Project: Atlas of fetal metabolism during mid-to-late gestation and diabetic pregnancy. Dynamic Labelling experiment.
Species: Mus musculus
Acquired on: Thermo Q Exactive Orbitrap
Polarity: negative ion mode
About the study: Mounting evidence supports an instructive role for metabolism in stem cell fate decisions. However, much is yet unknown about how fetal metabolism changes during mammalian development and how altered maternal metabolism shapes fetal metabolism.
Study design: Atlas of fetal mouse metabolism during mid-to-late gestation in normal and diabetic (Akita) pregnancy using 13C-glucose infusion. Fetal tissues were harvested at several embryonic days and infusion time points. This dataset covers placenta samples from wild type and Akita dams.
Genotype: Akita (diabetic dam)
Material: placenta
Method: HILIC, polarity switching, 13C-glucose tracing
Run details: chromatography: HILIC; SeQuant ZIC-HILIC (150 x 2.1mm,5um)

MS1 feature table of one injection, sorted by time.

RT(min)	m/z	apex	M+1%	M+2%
6.17	542.3266	1.9e5	-	-
6.17	222.9611	1.8e5	-	-
6.17	119.0333	1.8e5	-	-
6.17	185.0053	1.6e5	-	-
6.17	204.0863	1.6e5	-	-
6.17	507.1571	1.5e5	-	-
6.17	285.5351	1.5e5	-	-
6.17	181.0467	1.5e5	-	-
6.17	206.1019	1.4e5	-	-
6.17	155.0099	1.4e5	-	-
6.17	423.2329	1.3e5	-	-
6.17	112.9994	1.3e5	-	-
6.17	303.9019	1.2e5	-	-
6.17	231.0970	1.2e5	-	-
6.17	610.0328	1.2e5	-	-
6.17	260.1491	1.2e5	-	-
6.17	402.1152	1.2e5	-	-
6.17	380.9201	1.1e5	-	-
6.17	153.0306	1.1e5	-	-
6.17	281.0032	1.1e5	-	-
6.17	481.1782	1.0e5	-	-
6.17	395.9853	9.9e4	-	-
6.17	100.0388	9.9e4	-	-
6.17	226.9947	9.9e4	-	-
6.17	383.2015	9.8e4	-	-
6.17	296.8999	8.7e4	-	-
6.17	340.8890	8.7e4	-	-
6.17	210.0371	8.7e4	-	-
6.17	136.0153	8.4e4	-	-
6.17	498.0165	8.4e4	-	-
6.17	306.0403	8.0e4	-	-
6.17	278.9667	7.8e4	-	-
6.17	330.0790	7.7e4	-	-
6.17	150.0155	7.5e4	-	-
6.17	416.8777	7.3e4	-	-
6.17	302.9335	6.9e4	-	-
6.17	181.9846	6.7e4	-	-
6.17	457.9855	6.6e4	-	-
6.17	320.0738	6.4e4	-	-
6.17	462.0400	6.3e4	-	-
6.17	381.2224	6.2e4	-	-
6.17	359.8682	5.5e4	-	-
6.17	282.0137	5.4e4	-	-
6.17	351.9955	5.4e4	-	-
6.17	262.9537	5.1e4	-	-
6.17	86.0232	5.1e4	-	-
6.17	231.0197	3.5e4	-	-
6.22	279.1548	2.0e5	-	-
6.22	190.0343	1.3e5	-	-
6.22	116.0337	1.1e5	-	-
6.22	358.0295	1.1e5	-	-
6.22	183.0259	8.2e4	-	-
6.22	308.1125	6.4e4	-	-
6.22	150.9454	4.7e4	-	-
6.27	471.0666	2.0e5	-	-
6.27	293.9178	2.0e5	-	-
6.27	211.9718	1.8e5	-	-
6.27	310.0766	1.3e5	-	-
6.27	349.8841	5.5e4	-	-
6.31	262.0144	1.9e5	-	-
6.31	383.0877	1.6e5	-	-
6.36	386.9325	1.8e5	-	-
6.36	571.8831	1.6e5	-	-
6.36	121.9902	1.6e5	-	-
6.36	524.8435	1.3e5	-	-
6.36	80.9636	1.2e5	-	-
6.36	188.9725	1.2e5	-	-
6.36	363.8719	1.1e5	-	-
6.41	482.8520	2.0e5	-	-
6.41	329.0232	1.9e5	-	-
6.41	298.0222	1.6e5	-	-
6.41	263.9549	1.4e5	-	-
6.41	564.7971	1.3e5	-	-
6.41	300.0380	1.3e5	-	-
6.41	546.8255	1.3e5	-	-
6.41	200.9959	1.3e5	-	-
6.41	228.0627	1.3e5	-	-
6.41	382.8507	1.2e5	-	-
6.41	197.9826	1.2e5	-	-
6.41	326.8844	8.0e4	-	-
6.46	439.8220	1.8e5	-	-
6.46	499.7853	1.7e5	-	-
6.46	537.7412	1.5e5	-	-
6.46	194.9909	1.4e5	-	-
6.46	137.0339	1.3e5	-	-
6.46	457.7940	1.2e5	-	-
6.46	385.8537	1.1e5	-	-
6.46	464.7963	5.4e4	-	-
6.51	219.0262	1.6e5	-	-
6.51	329.9286	1.6e5	-	-
6.51	360.7958	1.5e5	-	-
6.51	303.8245	1.3e5	-	-
6.51	176.0423	1.0e5	-	-
6.51	320.8421	9.1e4	-	-
6.51	98.9470	8.8e4	-	-
6.51	236.8473	8.4e4	-	-
6.51	110.0708	6.9e4	-	-
6.51	155.0575	5.9e4	-	-
6.51	256.8687	4.7e4	-	-
6.51	231.0198	3.5e4	-	-
6.57	298.8600	1.9e5	-	-
6.57	512.6826	1.8e5	-	-
6.57	357.7925	1.7e5	-	-
6.57	338.8137	1.7e5	-	-
6.57	285.8527	1.7e5	-	-
6.57	240.8561	1.6e5	-	-
6.57	278.8504	1.5e5	-	-
6.57	112.9864	1.5e5	-	-
6.57	187.0707	1.4e5	-	-
6.57	432.7356	1.4e5	-	-
6.57	496.7093	1.3e5	-	-
6.57	260.8784	1.3e5	-	-
6.57	436.7715	1.3e5	-	-
6.57	111.0072	1.3e5	-	-
6.57	175.0133	1.2e5	-	-
6.57	210.8804	1.2e5	-	-
6.57	474.7270	1.1e5	-	-
6.57	74.9663	1.0e5	-	-
6.57	514.6807	9.4e4	-	-
6.57	416.7616	9.2e4	-	-
6.57	403.5535	8.9e4	-	-
6.57	194.9064	8.8e4	-	-
6.57	342.8238	8.4e4	-	-
6.57	219.8807	7.9e4	-	-
6.57	341.8186	6.8e4	-	-
6.57	222.0192	6.7e4	-	-
6.57	398.7900	6.6e4	-	-
6.57	218.9124	6.3e4	-	-
6.57	140.9379	6.1e4	-	-
6.57	161.9558	6.1e4	-	-
6.57	498.7075	5.9e4	-	-
6.57	296.8224	5.7e4	-	-
6.57	359.7909	5.7e4	-	-
6.57	568.6491	5.5e4	-	-
6.57	203.9068	5.4e4	-	-
6.57	392.7822	4.9e4	-	-
6.57	476.7254	4.8e4	-	-
6.57	182.9087	4.6e4	-	-
6.57	378.7675	4.4e4	-	-
6.57	552.6754	4.4e4	-	-
6.57	438.7698	4.3e4	-	-
6.57	439.7379	4.0e4	-	-
6.57	161.9513	4.0e4	-	-
6.57	423.7644	4.0e4	-	-
6.57	310.7925	3.6e4	-	-
6.57	317.8213	3.3e4	-	-
6.57	303.9652	3.2e4	-	-
6.62	99.0071	1.9e5	-	-
6.62	72.9916	1.4e5	-	-
6.62	150.0214	1.2e5	-	-
6.62	168.9528	9.8e4	-	-
6.62	396.1127	6.5e4	-	-
6.62	270.8474	5.8e4	-	-
6.62	309.1077	5.6e4	-	-
6.62	150.9452	5.6e4	-	-
6.62	300.8581	4.9e4	-	-
6.62	238.8965	3.8e4	-	-
6.62	162.9521	2.4e4	-	-
6.68	521.9209	2.0e5	-	-
6.68	86.5138	1.8e5	-	-
6.68	254.8703	1.8e5	-	-
6.68	119.0000	1.6e5	-	-
6.68	78.9558	1.5e5	-	-
6.68	241.0104	1.5e5	-	-
6.68	597.8326	1.3e5	-	-
6.68	515.8868	1.2e5	-	-
6.68	427.0148	9.8e4	-	-
6.68	78.9550	8.2e4	-	-
6.68	471.0675	7.9e4	-	-
6.68	115.0384	7.7e4	-	-
6.68	116.9624	4.4e4	-	-
6.68	157.0854	3.6e4	-	-
6.68	266.0095	3.5e4	-	-
6.68	235.1200	3.4e4	-	-
6.73	224.9670	2.0e5	-	-
6.73	376.0997	1.7e5	-	-
6.73	306.9127	1.7e5	-	-
6.73	159.0282	7.4e4	-	-
6.73	274.1762	6.3e4	-	-
6.73	174.9225	3.6e4	-	-
6.73	164.9533	2.6e4	-	-
6.78	247.9832	1.9e5	-	-
6.78	245.0168	1.4e5	-	-
6.78	360.9209	1.3e5	-	-
6.78	458.8401	1.3e5	-	-
6.78	165.9896	1.2e5	-	-
6.78	420.8844	9.3e4	-	-
6.78	378.8927	8.7e4	-	-
6.78	282.9728	8.2e4	-	-
6.78	111.0184	7.9e4	-	-
6.78	442.8659	7.3e4	-	-
6.78	319.0770	5.7e4	-	-
6.78	232.0093	5.2e4	-	-
6.78	336.1666	4.3e4	-	-
6.78	95.0235	4.2e4	-	-
6.78	134.0344	2.8e4	-	-
6.78	249.1483	2.4e4	-	-
6.83	756.0208	1.9e5	24	-
6.83	326.1273	1.8e5	-	-
6.83	700.0547	1.7e5	-	-
6.83	239.0758	1.7e5	-	-
6.83	367.0411	1.4e5	-	-
6.83	218.0656	1.3e5	-	-
6.83	101.0705	1.3e5	-	-
6.83	73.5677	1.2e5	-	-
6.83	165.0177	1.1e5	-	-
6.83	149.0438	9.9e4	-	-
6.83	427.1239	9.2e4	-	-
6.83	385.1444	8.8e4	-	-
6.83	107.0235	8.4e4	-	-
6.83	255.0377	8.2e4	-	-
6.83	333.0577	7.7e4	-	-
6.83	266.9779	6.6e4	-	-
6.83	562.0329	5.9e4	-	-
6.83	684.0808	5.9e4	-	-
6.83	322.8385	2.5e4	-	-
6.89	331.1437	1.9e5	-	-
6.89	121.0391	1.8e5	-	-
6.89	308.0408	1.8e5	-	-
6.89	301.9500	1.4e5	-	-
6.89	226.0318	1.1e5	-	-
6.89	79.9554	1.0e5	-	-
6.89	128.9579	9.8e4	-	-
6.89	217.0282	9.0e4	-	-
6.89	170.9685	8.7e4	-	-
6.89	91.0489	7.5e4	-	-
6.89	320.8212	6.0e4	-	-
6.89	152.0006	6.0e4	-	-
6.89	207.9667	5.8e4	-	-
6.89	671.1527	4.9e4	-	-
6.89	105.0363	4.4e4	-	-
6.89	221.0515	4.4e4	-	-
6.89	131.9450	4.3e4	-	-
6.89	82.0283	4.1e4	-	-
6.89	110.0231	3.2e4	-	-
6.94	344.0299	1.1e5	-	-
6.94	163.9773	1.1e5	-	-
6.94	168.9892	9.4e4	-	-
6.94	102.9424	9.3e4	-	-
6.94	126.9787	7.7e4	-	-
6.94	100.9631	4.9e4	-	-
6.94	304.8471	3.9e4	-	-
6.99	294.0945	1.3e5	-	-
6.99	158.9684	9.0e4	-	-
6.99	564.0721	5.8e4	-	-
6.99	112.9840	5.6e4	-	-
6.99	145.0507	4.4e4	-	-
6.99	123.0468	2.8e4	-	-
7.04	305.9386	1.9e5	-	-
7.04	330.0693	1.8e5	-	-
7.04	471.1028	1.7e5	-	-
7.04	412.0296	1.7e5	-	-
7.04	246.9168	1.4e5	-	-
7.04	241.9649	1.2e5	-	-
7.04	293.9774	1.1e5	-	-
7.04	146.0368	9.6e4	-	-
7.04	95.0123	8.4e4	-	-
7.04	267.9618	6.5e4	-	-
7.04	308.9171	5.1e4	-	-
7.04	328.8624	4.8e4	-	-
7.04	167.0641	4.8e4	-	-
7.04	160.9396	4.1e4	-	-
7.09	402.1625	1.7e5	-	-
7.09	364.0635	1.6e5	-	-
7.09	190.9502	1.6e5	-	-
7.09	299.0964	1.5e5	-	-
7.09	270.9616	1.4e5	-	-
7.09	281.9775	1.3e5	-	-
7.09	147.0415	1.3e5	-	-
7.09	337.0518	1.2e5	-	-
7.09	304.0427	1.0e5	-	-
7.09	298.1126	9.8e4	-	-
7.09	302.0998	9.7e4	-	-
7.09	356.0502	9.3e4	-	-
7.09	171.0114	8.4e4	-	-
7.09	390.9804	8.2e4	-	-
7.09	167.0098	6.9e4	-	-
7.09	290.9068	5.6e4	-	-
7.09	264.9274	4.9e4	-	-
7.09	418.1007	4.9e4	-	-
7.09	509.0995	3.6e4	-	-
7.09	102.0262	3.3e4	-	-
7.14	230.0171	2.0e5	-	-
7.14	181.0255	1.8e5	-	-
7.14	208.0091	1.8e5	-	-
7.14	289.9550	1.8e5	-	-
7.14	240.0378	1.8e5	-	-
7.14	234.9765	1.7e5	-	-
7.14	267.9732	1.6e5	-	-
7.14	118.0396	1.3e5	-	-
7.14	92.0329	1.2e5	-	-
7.14	337.0419	1.2e5	-	-
7.14	228.0377	1.1e5	-	-
7.14	222.9764	1.1e5	-	-
7.14	124.9993	1.1e5	-	-
7.14	186.0271	1.0e5	-	-
7.14	260.0222	9.6e4	-	-
7.14	365.1334	8.7e4	-	-
7.14	316.1150	7.9e4	-	-
7.14	174.9761	6.9e4	-	-
7.14	225.9812	6.4e4	-	-
7.14	252.9508	6.4e4	-	-
7.14	88.0360	5.9e4	-	-
7.14	125.0223	5.8e4	-	-
7.14	436.1565	5.7e4	-	-
7.14	451.0440	5.5e4	-	-
7.14	185.0207	5.3e4	-	-
7.14	307.9271	5.3e4	-	-
7.14	185.0553	5.2e4	-	-
7.14	219.0026	5.1e4	-	-
7.14	230.9428	4.6e4	-	-
7.14	141.0153	4.3e4	-	-
7.14	207.0025	4.0e4	-	-
7.14	346.8727	3.9e4	-	-
7.19	119.0333	1.9e5	-	-
7.19	247.0922	1.8e5	-	-
7.19	283.1123	1.5e5	-	-
7.19	185.0747	1.4e5	-	-
7.19	316.1444	1.3e5	-	-
7.19	328.0360	1.0e5	-	-
7.19	397.1042	1.0e5	-	-
7.19	156.9892	9.0e4	-	-
7.19	266.0359	8.4e4	-	-
7.19	262.9288	8.2e4	-	-
7.19	457.1669	7.7e4	-	-
7.19	379.1439	7.4e4	-	-
7.19	401.0737	6.8e4	-	-
7.19	137.9876	6.7e4	-	-
7.19	341.1481	6.7e4	-	-
7.19	359.1180	6.7e4	-	-
7.19	246.9548	6.4e4	-	-
7.19	96.9976	6.3e4	-	-
7.19	370.1129	6.1e4	-	-
7.19	283.0286	5.1e4	-	-
7.19	141.0111	4.9e4	-	-
7.19	383.0628	4.2e4	-	-
7.19	217.0104	4.1e4	-	-
7.19	97.0279	3.2e4	-	-
7.24	190.9881	1.3e5	-	-
7.24	131.0333	1.2e5	-	-
7.24	290.1175	1.0e5	-	-
7.24	148.9395	1.0e5	-	-
7.24	469.0871	9.8e4	-	-
7.24	349.1599	9.6e4	-	-
7.24	217.0815	9.5e4	-	-
7.24	443.1383	7.1e4	-	-
7.24	209.0288	5.7e4	-	-
7.24	126.0157	5.4e4	-	-
7.24	170.0999	3.8e4	-	-
7.24	410.0138	3.3e4	-	-
7.24	311.0970	2.8e4	-	-
7.29	188.1025	2.0e5	-	-
7.29	145.0966	1.4e5	-	-
7.29	264.1076	1.3e5	-	-
7.29	187.1072	8.9e4	-	-
7.29	173.0011	6.6e4	-	-
7.29	72.0076	5.5e4	-	-
7.29	259.1399	4.7e4	-	-
7.29	214.0571	3.9e4	-	-
7.34	183.0395	2.0e5	-	-
7.34	317.0377	1.6e5	-	-
7.34	188.0549	1.4e5	-	-
7.34	303.0221	1.1e5	-	-
7.34	307.8968	1.1e5	-	-
7.34	198.0159	8.9e4	-	-
7.34	291.9231	8.7e4	-	-
7.34	195.0398	8.7e4	-	-
7.34	169.0601	8.3e4	-	-
7.34	142.0494	8.1e4	-	-
7.34	133.0259	6.1e4	-	-
7.34	139.0497	6.0e4	-	-
7.34	202.1182	5.9e4	-	-
7.34	213.0502	5.9e4	-	-
7.34	135.0387	5.4e4	-	-
7.34	125.0704	5.0e4	-	-
7.34	337.0764	4.0e4	-	-
7.34	227.9493	3.8e4	-	-
7.34	385.0401	3.1e4	-	-
7.34	159.0283	2.9e4	-	-
7.34	118.9622	2.3e4	-	-
7.39	156.0285	1.4e5	-	-
7.39	146.0383	1.3e5	-	-
7.39	305.9385	1.3e5	-	-
7.39	132.0231	9.7e4	-	-
7.39	162.9561	9.2e4	-	-
7.39	150.9929	9.1e4	-	-
7.39	196.0211	7.1e4	-	-
7.39	196.9243	6.8e4	-	-
7.39	213.0155	6.6e4	-	-
7.39	275.9797	6.5e4	-	-
7.39	423.0279	4.5e4	-	-
7.39	132.0214	3.7e4	-	-
7.39	283.1035	3.2e4	-	-
7.39	331.9326	2.7e4	-	-
7.39	214.0387	2.6e4	-	-
7.39	100.0388	2.5e4	-	-
7.44	236.0291	1.7e5	-	-
7.44	343.0895	1.0e5	-	-
7.44	134.9239	1.0e5	-	-
7.44	140.0102	7.2e4	-	-
